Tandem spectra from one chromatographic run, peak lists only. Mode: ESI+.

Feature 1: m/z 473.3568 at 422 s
strong (>30%): 125.092 208.073 237.111 256.052 262.967 269.242 276.931 311.128 385.186 413.874

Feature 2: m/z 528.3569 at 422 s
strong (>30%): 106.064 124.076 204.045
medium (5-30%): 151.145 181.026 205.047 260.068 327.188 394.234 525.332

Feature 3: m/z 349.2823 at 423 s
strong (>30%): 123.079 179.143
medium (5-30%): 109.063 135.080 137.098 180.145 293.209 294.211 307.223
weak (<5%): 107.085

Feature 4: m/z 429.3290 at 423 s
strong (>30%): 113.058 177.123 189.018 221.124 237.942 286.912 311.290 317.180 371.245 387.216

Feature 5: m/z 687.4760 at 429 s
strong (>30%): 355.224 356.226
medium (5-30%): 330.915 355.154 357.234 387.199 401.238 415.214 441.197 508.266

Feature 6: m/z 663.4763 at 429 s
strong (>30%): 331.218 355.223 663.470
medium (5-30%): 119.089 136.060 249.169 254.890 329.210 493.886 551.335

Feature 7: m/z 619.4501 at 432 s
strong (>30%): 124.950 161.130 239.079 289.172 317.212 329.247 363.138 397.004 418.238 435.166

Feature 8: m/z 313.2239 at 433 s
strong (>30%): 105.068 119.086 128.062 129.067 143.084 145.102 147.116 169.101 185.135 211.150

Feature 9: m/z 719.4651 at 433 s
strong (>30%): 245.115 371.219
medium (5-30%): 121.027 193.086 246.117 353.207 369.236 371.182 372.192 372.222

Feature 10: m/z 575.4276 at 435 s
strong (>30%): 243.935 251.123 262.103 277.220 349.179 353.212 390.296 393.262 419.325 515.347

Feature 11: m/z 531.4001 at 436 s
strong (>30%): 104.102 106.060 137.098 194.933 221.115 249.147 262.074 279.221 293.165 403.243

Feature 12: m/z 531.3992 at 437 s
strong (>30%): 135.006 175.949 179.137 197.078 343.280 347.288 357.148 384.222 390.218 529.299

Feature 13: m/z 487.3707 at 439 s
strong (>30%): 367.196 368.200
medium (5-30%): 127.052 140.956 195.102 276.879 277.223 354.204 403.289 471.329

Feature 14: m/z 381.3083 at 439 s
strong (>30%): 111.045 123.081 179.144 194.160 195.136 249.191 303.266 331.266
medium (5-30%): 149.133 151.172

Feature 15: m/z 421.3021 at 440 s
strong (>30%): 147.038 403.282 404.289
medium (5-30%): 103.061 109.099 125.093 291.223 353.207 382.862 405.276

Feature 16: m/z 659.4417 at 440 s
strong (>30%): 353.209
medium (5-30%): 123.947 329.210 333.175 342.874 354.211 355.227 395.179 550.804 613.182

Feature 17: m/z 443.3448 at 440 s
strong (>30%): 109.099 135.076 151.071 158.958 223.135 302.220 303.883 332.118 367.198 379.191

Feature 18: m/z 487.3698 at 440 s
strong (>30%): 367.193
medium (5-30%): 121.063 191.057 224.069 227.094 288.922 353.206 368.194 403.276 405.224

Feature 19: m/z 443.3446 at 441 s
strong (>30%): 104.106 145.104 260.890 309.340 311.290 316.129 326.873 345.226 367.208 403.275

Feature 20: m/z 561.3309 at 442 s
strong (>30%): 158.965 195.004 367.325
medium (5-30%): 105.069 133.011 220.939 264.869 275.202 292.890 368.327

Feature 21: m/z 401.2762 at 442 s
strong (>30%): 399.308
medium (5-30%): 119.083 141.071 145.107 185.134 203.182 240.880 281.130 287.128 367.200

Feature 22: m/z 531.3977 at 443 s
strong (>30%): 123.075 125.077 179.067 185.083 262.922 301.138 321.049 331.060 389.302 475.330

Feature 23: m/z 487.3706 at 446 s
strong (>30%): 136.051 173.105 189.018 277.210 292.127 315.167 347.904 362.346 445.264 471.318

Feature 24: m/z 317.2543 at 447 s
strong (>30%): 93.072 105.071 117.070 119.084 129.070 131.085 141.076 145.100 173.131 183.116

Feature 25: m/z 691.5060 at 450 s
strong (>30%): 357.240 358.244
medium (5-30%): 135.009 242.139 325.216 331.285 347.162 356.225 407.165 597.756

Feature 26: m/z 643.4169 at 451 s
strong (>30%): 341.177 342.181
medium (5-30%): 218.910 270.904 313.213 347.187 348.182 387.286 470.345 597.493

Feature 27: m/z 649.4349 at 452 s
strong (>30%): 347.194
medium (5-30%): 141.126 200.952 348.198 349.212 357.295 467.389 516.163 557.301 609.349

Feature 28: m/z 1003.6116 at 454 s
strong (>30%): 245.115 373.237
medium (5-30%): 164.081 181.084 215.141 246.117 355.226 374.240 375.244 653.338

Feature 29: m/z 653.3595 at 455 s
strong (>30%): 131.086 184.071 549.326 575.313 591.348 593.323 594.331 610.355 635.339 636.345

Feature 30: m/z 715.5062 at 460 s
strong (>30%): 355.225 356.228 383.253
medium (5-30%): 184.071 223.051 357.230 379.230 385.187 385.263 565.150

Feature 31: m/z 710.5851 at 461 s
strong (>30%): 355.224 356.227 378.336
medium (5-30%): 329.194 354.205 377.155 379.236 379.337 380.243 381.239

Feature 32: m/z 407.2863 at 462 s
strong (>30%): 123.078 135.004 149.024 153.128 228.943 281.173 293.138 295.151 296.154 297.166

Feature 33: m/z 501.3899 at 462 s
strong (>30%): 124.033 125.095 181.079 222.948 300.876 304.883 319.130 375.183 453.236 485.354

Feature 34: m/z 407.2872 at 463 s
strong (>30%): 281.172 295.151
medium (5-30%): 104.106 149.025 149.092 162.049 282.177 293.234 296.150 371.864

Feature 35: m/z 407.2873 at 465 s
strong (>30%): 281.170 282.171 295.149
medium (5-30%): 165.095 167.098 223.087 237.154 297.166 321.127 349.246

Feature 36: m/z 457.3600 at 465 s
strong (>30%): 295.196 457.353
medium (5-30%): 116.079 129.068 183.098 260.039 263.151 314.217 438.777 455.296

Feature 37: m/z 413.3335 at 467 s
strong (>30%): 107.967 156.075 211.090 215.090 225.110 253.156 295.193 313.221 328.224 367.208

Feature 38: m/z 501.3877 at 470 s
strong (>30%): 150.126 168.940 179.107 181.085 182.076 226.953 287.867 401.207 457.337 497.184

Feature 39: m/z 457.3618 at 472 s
strong (>30%): 151.101 163.117 189.024 206.938 217.085 224.907 261.160 275.047 329.169 380.269

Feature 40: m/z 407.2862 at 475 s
strong (>30%): 281.172
medium (5-30%): 127.115 147.115 149.133 161.135 169.046 177.170 189.125 296.134 315.266

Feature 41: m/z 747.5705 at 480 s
strong (>30%): 385.273
medium (5-30%): 208.002 226.954 317.107 336.924 385.187 386.277 388.146 442.241 635.103

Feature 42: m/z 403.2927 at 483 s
strong (>30%): 385.270
medium (5-30%): 169.095 179.152 231.061 273.145 274.151 275.149 341.239 372.262 386.276

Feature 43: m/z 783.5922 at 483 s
strong (>30%): 403.281
medium (5-30%): 385.269 401.271 404.284 405.282 407.279
weak (<5%): 273.159 386.271 402.859

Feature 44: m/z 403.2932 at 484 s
strong (>30%): 363.290 385.272 386.274
medium (5-30%): 123.082 127.108 137.093 137.110 179.143 284.262 307.223

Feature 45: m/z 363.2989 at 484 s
strong (>30%): 123.080 179.144
medium (5-30%): 95.086 121.099 124.083 137.095 147.116 149.131 180.145 307.228

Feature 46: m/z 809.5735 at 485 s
strong (>30%): 403.279 427.250 429.261 430.261
medium (5-30%): 285.152 294.947 311.145 404.287 431.273 462.865

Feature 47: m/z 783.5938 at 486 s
strong (>30%): 403.284 404.284 407.280
medium (5-30%): 184.070 226.944 291.162 321.173 401.315 405.286 488.819

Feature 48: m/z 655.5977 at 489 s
strong (>30%): 339.286 340.291
medium (5-30%): 158.966 293.190 295.128 300.904 301.926 341.294 383.256 587.780

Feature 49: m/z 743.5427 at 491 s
strong (>30%): 383.255
medium (5-30%): 174.143 226.953 379.159 383.370 384.108 384.258 427.242 428.245 647.154

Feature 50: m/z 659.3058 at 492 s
strong (>30%): 123.040 277.184 308.948 323.146 330.923 363.142 407.270 461.847 484.184 627.332

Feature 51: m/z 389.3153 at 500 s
strong (>30%): 123.082 178.133 179.142 180.147 191.073
medium (5-30%): 131.083 135.121 161.102 191.143 193.165

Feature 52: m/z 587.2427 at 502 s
strong (>30%): 135.050 221.173 230.072 417.187 444.875 482.213 486.071 511.190 527.212 543.249

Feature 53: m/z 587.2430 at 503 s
strong (>30%): 181.078 209.119 226.950 259.127 364.208 366.262 456.217 483.211 543.239 584.872

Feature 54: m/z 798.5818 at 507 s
strong (>30%): 184.071
medium (5-30%): 90.979 123.940 125.006 158.965 185.069 406.245 477.410 650.871 780.549

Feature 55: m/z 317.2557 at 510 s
strong (>30%): 95.087 107.084 119.084 121.101 133.102 135.116 145.096 161.129 171.115 243.211

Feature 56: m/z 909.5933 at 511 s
strong (>30%): 176.147 226.950 362.925 381.306 414.879 431.913 432.923 483.868 553.300 845.790

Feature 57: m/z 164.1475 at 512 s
strong (>30%): 134.096 135.104
medium (5-30%): 120.079 121.087 134.062 136.109 137.054 149.114 157.945 164.148

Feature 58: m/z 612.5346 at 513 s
strong (>30%): 135.001 144.101 158.965 194.058 200.946 226.950 297.202 311.246 401.964 610.477

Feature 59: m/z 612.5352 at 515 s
strong (>30%): 101.076 109.096 151.147 158.959 195.177 225.017 297.208 298.217 503.388 610.370

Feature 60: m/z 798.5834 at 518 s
strong (>30%): 184.074
medium (5-30%): 158.963 239.961 267.212 430.909 467.049 586.430 642.814 780.591 782.583

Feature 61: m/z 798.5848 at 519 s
strong (>30%): 184.073
medium (5-30%): 185.077 200.956 226.952 325.230 376.888 436.337 447.183 637.757 798.576

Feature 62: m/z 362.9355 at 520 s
strong (>30%): 107.965 149.024 158.964 232.055 361.251
medium (5-30%): 122.983 159.101 223.100 301.180 318.260

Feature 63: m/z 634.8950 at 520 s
strong (>30%): 226.954
medium (5-30%): 158.965 197.974 200.961 213.203 235.142 336.931 362.935 509.301 633.018

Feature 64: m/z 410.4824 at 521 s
strong (>30%): 107.969 140.958 172.992 242.279 279.076 279.156 304.158 323.118 338.877 408.275

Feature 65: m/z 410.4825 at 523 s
strong (>30%): 108.086 179.035 186.221 187.227 225.143 242.287 253.102 283.129 322.179 375.178

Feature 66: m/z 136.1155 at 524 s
strong (>30%): 106.065 120.081 121.088
medium (5-30%): 94.067 95.067 97.854 103.050 122.090 132.078 134.095

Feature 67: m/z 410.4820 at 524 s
strong (>30%): 57.071 121.058 149.132 186.222 214.238 220.207 223.093 323.151 343.179 351.289

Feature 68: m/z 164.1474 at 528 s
strong (>30%): 134.094 135.102
medium (5-30%): 107.079 120.079 136.104 147.086 148.070 148.119 149.116 164.148

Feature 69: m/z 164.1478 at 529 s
strong (>30%): 134.096 135.102 149.120
medium (5-30%): 94.061 96.069 107.069 120.077 148.112 149.144 164.144

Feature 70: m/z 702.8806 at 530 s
strong (>30%): 226.951
medium (5-30%): 134.999 158.965 294.141 362.919 367.898 445.252 452.392 633.507 699.293

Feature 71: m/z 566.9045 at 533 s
strong (>30%): 158.962 226.954
medium (5-30%): 205.050 234.907 295.956 313.333 355.180 532.356 564.476 565.394

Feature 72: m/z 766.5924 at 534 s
strong (>30%): 184.073
medium (5-30%): 125.008 136.958 226.954 285.128 362.931 381.301 416.177 488.879 708.448

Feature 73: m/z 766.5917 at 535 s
strong (>30%): 184.073
medium (5-30%): 166.066 185.077 185.098 226.952 242.935 362.930 423.877 438.356 604.078

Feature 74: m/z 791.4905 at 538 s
strong (>30%): 226.951 515.266 544.898 729.473 730.497 788.555
medium (5-30%): 244.940 472.956 517.284 788.652

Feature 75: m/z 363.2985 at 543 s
strong (>30%): 123.078 179.142
medium (5-30%): 109.064 109.105 119.084 137.096 153.128 158.962 181.148 307.230

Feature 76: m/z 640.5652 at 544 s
strong (>30%): 121.098 123.113 195.169 200.950 226.946 267.271 295.193 297.201 298.208 442.905

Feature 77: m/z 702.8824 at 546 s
strong (>30%): 226.950 362.925
medium (5-30%): 133.084 158.967 184.068 275.082 294.936 365.896 447.898 475.268

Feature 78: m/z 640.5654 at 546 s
strong (>30%): 262.256 297.206 518.500 638.554
medium (5-30%): 200.955 243.945 247.060 267.269 281.287 311.929

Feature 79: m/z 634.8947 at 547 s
strong (>30%): 226.951
medium (5-30%): 132.986 158.963 259.151 278.169 281.214 362.929 381.326 575.475 633.157

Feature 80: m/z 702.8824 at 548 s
strong (>30%): 226.952 362.945
medium (5-30%): 200.954 227.956 294.942 313.200 362.918 370.840 381.299 430.915

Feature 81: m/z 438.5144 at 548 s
strong (>30%): 128.951 140.081 148.075 215.260 263.171 266.291 289.146 289.183 319.137 436.499

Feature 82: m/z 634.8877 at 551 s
strong (>30%): 226.951
medium (5-30%): 109.107 158.966 201.105 239.168 243.208 252.877 259.220 262.177 359.253

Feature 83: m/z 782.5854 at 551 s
strong (>30%): 184.075
medium (5-30%): 109.098 158.963 226.950 244.974 325.270 362.931 650.855 764.547 765.550

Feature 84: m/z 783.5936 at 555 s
strong (>30%): 393.298 394.302 413.267
medium (5-30%): 184.074 226.953 395.307 414.272
weak (<5%): 158.963 415.275 764.565

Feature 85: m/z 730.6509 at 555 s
strong (>30%): 393.298 394.297
medium (5-30%): 169.024 226.952 243.942 336.936 459.861 495.288 597.315 727.531

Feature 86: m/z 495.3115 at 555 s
strong (>30%): 158.967 226.957 335.807
medium (5-30%): 223.924 291.132 293.879 357.142 382.306 492.312 493.465

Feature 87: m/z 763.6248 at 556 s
strong (>30%): 393.298
medium (5-30%): 158.965 184.072 394.300 395.305
weak (<5%): 200.951 393.216 396.879 752.782 760.890

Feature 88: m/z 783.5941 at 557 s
strong (>30%): 393.298 413.264
medium (5-30%): 184.072 226.951 394.301 414.269 415.278
weak (<5%): 135.000 400.308 446.904

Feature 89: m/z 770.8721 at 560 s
strong (>30%): 184.074 226.949 362.928 430.911
medium (5-30%): 186.079 245.086 280.902 401.186 414.268 767.578

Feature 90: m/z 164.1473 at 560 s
strong (>30%): 134.097 135.103
medium (5-30%): 81.906 106.060 107.108 120.079 121.087 136.106 148.115 149.120

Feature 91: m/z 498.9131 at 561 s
strong (>30%): 158.963 226.952
medium (5-30%): 171.102 227.952 270.986 297.955 365.189 377.306 459.344 497.321

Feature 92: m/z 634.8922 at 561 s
strong (>30%): 226.951
medium (5-30%): 117.068 158.966 228.955 258.238 296.864 314.881 407.868 501.342 598.404

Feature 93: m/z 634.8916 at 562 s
strong (>30%): 158.966 226.951
medium (5-30%): 202.164 215.104 263.130 298.907 324.197 362.915 393.293 575.248

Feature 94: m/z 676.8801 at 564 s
strong (>30%): 336.927 401.936
medium (5-30%): 158.962 270.982 366.908 404.912 448.939 472.900 540.879 675.375

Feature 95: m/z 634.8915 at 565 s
strong (>30%): 158.966 226.952
medium (5-30%): 90.976 137.059 181.087 253.179 294.940 497.389 505.437 529.232

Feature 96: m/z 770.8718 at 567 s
strong (>30%): 226.950 362.923 430.913
medium (5-30%): 184.074 185.070 227.954 294.934 368.866 385.238 413.271

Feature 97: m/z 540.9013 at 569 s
strong (>30%): 200.951
medium (5-30%): 124.122 158.968 184.885 217.109 226.946 242.935 265.954 336.853 499.365

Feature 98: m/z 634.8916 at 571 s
strong (>30%): 226.951
medium (5-30%): 150.127 158.963 175.952 227.955 265.102 279.162 301.215 362.856 362.926

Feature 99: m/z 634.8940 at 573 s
strong (>30%): 226.952
medium (5-30%): 90.903 158.967 212.048 263.119 277.137 294.941 306.811 362.927 430.959

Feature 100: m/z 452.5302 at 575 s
strong (>30%): 109.101 124.109 182.092 189.974 203.948 284.755 371.157 379.175 382.885 450.245

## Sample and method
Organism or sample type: Acropora yongei
Mass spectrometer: maXis
Preparation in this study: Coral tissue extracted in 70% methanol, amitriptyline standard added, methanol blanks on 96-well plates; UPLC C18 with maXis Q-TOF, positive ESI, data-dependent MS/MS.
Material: coral tissue extract
Method: C18 UPLC, positive ESI, maXis Q-TOF
Extract: 70% methanol
Title: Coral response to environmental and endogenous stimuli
